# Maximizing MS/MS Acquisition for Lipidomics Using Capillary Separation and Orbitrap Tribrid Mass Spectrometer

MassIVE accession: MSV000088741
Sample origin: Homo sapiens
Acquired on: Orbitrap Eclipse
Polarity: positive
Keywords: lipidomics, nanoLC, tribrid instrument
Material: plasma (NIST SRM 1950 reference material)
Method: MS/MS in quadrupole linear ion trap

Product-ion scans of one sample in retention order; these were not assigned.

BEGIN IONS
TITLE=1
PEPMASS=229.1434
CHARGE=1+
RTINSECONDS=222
54.9140 13
68.9970 22
83.0860 7
88.0371 8
100.0471 100
108.1120 32
109.0540 6
114.0530 9
115.0530 11
150.9580 8
END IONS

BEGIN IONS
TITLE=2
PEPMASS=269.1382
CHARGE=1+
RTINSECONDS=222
55.9200 12
56.9840 19
70.9880 22
88.0700 11
95.0001 9
96.9200 10
99.0230 100
100.0891 61
158.0770 31
251.9171 11
END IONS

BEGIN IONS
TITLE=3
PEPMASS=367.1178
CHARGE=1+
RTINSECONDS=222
57.0630 24
58.9861 35
85.0821 19
95.0600 13
226.0631 73
244.0040 100
284.8220 14
307.0661 11
320.9900 18
348.9010 13
END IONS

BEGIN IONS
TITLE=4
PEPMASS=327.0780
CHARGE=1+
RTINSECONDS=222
57.0240 9
72.9500 10
90.9650 11
98.9840 51
154.0760 7
175.9450 7
221.0571 82
225.0680 37
227.1181 16
239.1300 100
END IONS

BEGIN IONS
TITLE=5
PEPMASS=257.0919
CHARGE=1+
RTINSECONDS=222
56.9230 95
70.9900 49
95.1121 35
108.0281 100
121.9560 48
136.0880 82
142.0520 40
183.0890 38
199.1210 46
239.1040 42
END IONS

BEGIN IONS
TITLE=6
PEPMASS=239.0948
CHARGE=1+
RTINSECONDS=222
83.0120 27
85.0221 24
88.8740 29
91.0320 44
92.0821 39
123.0420 26
158.0480 28
194.9801 32
211.8890 33
222.1160 100
END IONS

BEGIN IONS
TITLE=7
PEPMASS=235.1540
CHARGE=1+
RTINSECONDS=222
57.0230 100
93.0480 4
101.0130 5
123.0610 7
132.9681 4
135.0060 4
161.0231 5
175.1251 4
179.1040 76
217.2410 5
END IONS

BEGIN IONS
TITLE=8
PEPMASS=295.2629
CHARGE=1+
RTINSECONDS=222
56.9920 7
73.0201 20
91.0861 24
225.0101 100
227.0450 18
END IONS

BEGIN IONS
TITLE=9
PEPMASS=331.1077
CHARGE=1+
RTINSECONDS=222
72.9451 4
99.0701 100
108.0250 32
174.9701 6
177.0440 8
214.9150 5
228.9650 10
238.0860 5
271.0360 7
313.0821 8
END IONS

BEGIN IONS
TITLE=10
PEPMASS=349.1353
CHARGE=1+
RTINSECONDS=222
56.9310 17
119.0401 8
147.0660 100
149.0030 21
228.9580 60
270.8730 10
307.1981 7
313.2010 8
330.9810 13
349.1360 62
END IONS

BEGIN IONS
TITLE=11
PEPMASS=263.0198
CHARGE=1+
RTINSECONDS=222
56.9060 73
69.0861 52
81.0090 44
95.0400 49
107.0381 51
149.0910 74
161.0541 60
163.0001 54
217.1471 63
245.1290 100
END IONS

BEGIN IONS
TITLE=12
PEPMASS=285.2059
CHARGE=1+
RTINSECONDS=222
57.0140 72
70.9730 42
84.9920 42
98.9601 100
142.0100 67
143.0981 69
144.0500 90
159.9921 83
215.9350 60
268.9870 62
END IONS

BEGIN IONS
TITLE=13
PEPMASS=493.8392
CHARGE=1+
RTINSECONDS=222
89.0770 57
90.9500 59
177.0440 73
300.1230 56
338.0290 47
349.8380 66
389.2851 100
403.7850 45
404.6650 68
423.6641 75
END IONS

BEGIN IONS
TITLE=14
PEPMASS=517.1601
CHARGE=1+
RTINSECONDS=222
72.9740 27
90.9311 14
221.0390 83
225.0271 61
227.7850 11
239.0251 100
295.3450 14
299.2370 11
355.1490 13
449.5340 22
END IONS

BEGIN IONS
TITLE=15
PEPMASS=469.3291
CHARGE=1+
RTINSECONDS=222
58.9420 97
86.9590 53
114.0341 39
129.1410 46
142.0411 85
371.2550 66
376.2831 40
417.2291 36
452.0591 66
453.2851 100
END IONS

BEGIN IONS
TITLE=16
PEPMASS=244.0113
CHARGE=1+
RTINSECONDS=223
54.9260 11
69.0620 63
72.9520 11
97.0840 10
111.0100 16
115.0240 100
123.1311 10
161.9840 28
163.9941 14
217.9771 17
END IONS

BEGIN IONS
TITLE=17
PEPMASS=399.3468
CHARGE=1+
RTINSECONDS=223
54.9450 51
56.9360 43
71.0670 80
85.1200 53
88.0230 100
101.1040 72
111.1100 89
198.9750 70
200.1650 46
258.9781 95
END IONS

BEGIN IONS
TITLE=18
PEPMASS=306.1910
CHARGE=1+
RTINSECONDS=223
54.9261 8
56.9951 7
69.0771 10
88.0980 14
99.0340 100
113.0500 11
125.1440 5
163.9970 19
165.0560 30
226.9671 8
END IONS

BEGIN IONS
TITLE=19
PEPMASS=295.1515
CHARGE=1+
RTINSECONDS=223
56.9641 7
72.9921 20
91.0201 23
225.0201 100
227.0990 12
END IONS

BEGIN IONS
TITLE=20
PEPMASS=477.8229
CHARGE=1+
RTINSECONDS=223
222.9180 48
226.8910 70
240.0800 100
240.9570 60
297.3051 58
299.8760 52
301.1170 70
324.0820 47
371.8310 87
372.1620 66
END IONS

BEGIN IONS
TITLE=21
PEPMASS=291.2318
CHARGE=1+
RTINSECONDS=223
57.0261 42
59.0270 14
83.0280 13
95.1090 16
105.0150 17
120.9900 100
123.1311 18
197.0340 29
231.1041 16
273.0641 13
END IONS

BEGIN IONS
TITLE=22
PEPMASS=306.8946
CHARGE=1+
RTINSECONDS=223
90.9850 48
98.9160 7
111.0880 7
121.0090 100
133.0540 10
148.9601 12
159.1211 9
212.9681 34
279.0171 13
289.1451 15
END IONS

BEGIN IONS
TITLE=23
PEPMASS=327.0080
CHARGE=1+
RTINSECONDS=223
72.8791 8
90.9300 8
99.0421 21
152.9350 6
220.7670 7
221.1391 57
225.1250 39
228.8031 7
239.0860 100
310.0560 6
END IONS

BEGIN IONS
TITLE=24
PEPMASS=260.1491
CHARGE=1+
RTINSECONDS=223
54.9010 100
56.9490 33
99.0541 37
105.0130 27
130.9931 30
204.1540 39
213.7990 32
215.7630 28
216.1190 51
242.0970 42
END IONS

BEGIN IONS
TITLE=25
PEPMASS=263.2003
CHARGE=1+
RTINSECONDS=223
56.9260 71
70.9940 72
81.0901 66
95.0571 82
107.0970 67
121.1360 76
135.0140 99
137.0671 72
147.1170 84
245.2620 100
END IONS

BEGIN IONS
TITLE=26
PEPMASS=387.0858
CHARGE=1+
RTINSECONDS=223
73.0611 21
91.0560 23
166.9680 21
222.9791 30
225.0211 62
226.0750 28
227.0511 100
241.0970 32
297.2680 19
300.9800 18
END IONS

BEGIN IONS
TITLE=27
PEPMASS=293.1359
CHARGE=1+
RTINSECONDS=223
56.9940 10
58.9380 16
101.1330 100
109.0031 8
123.0121 9
135.1050 8
149.0010 23
177.2121 6
209.1451 6
233.1070 6
END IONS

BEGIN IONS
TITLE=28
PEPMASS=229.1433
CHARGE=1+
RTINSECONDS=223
57.0100 40
100.1020 100
100.9980 70
109.0481 44
113.1490 36
114.0110 53
115.0940 57
137.0710 58
202.2280 43
212.1720 69
END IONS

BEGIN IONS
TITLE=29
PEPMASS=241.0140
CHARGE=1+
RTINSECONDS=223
54.9470 42
57.0180 100
68.9820 60
83.0900 59
85.0461 46
95.0290 42
109.0850 75
111.1100 55
212.9150 58
223.0630 73
END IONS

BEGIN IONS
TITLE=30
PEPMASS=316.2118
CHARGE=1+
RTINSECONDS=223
54.8940 78
56.9521 100
80.9440 59
91.0471 67
95.0550 35
97.0591 35
138.9670 42
204.0620 80
215.9471 46
227.0711 39
END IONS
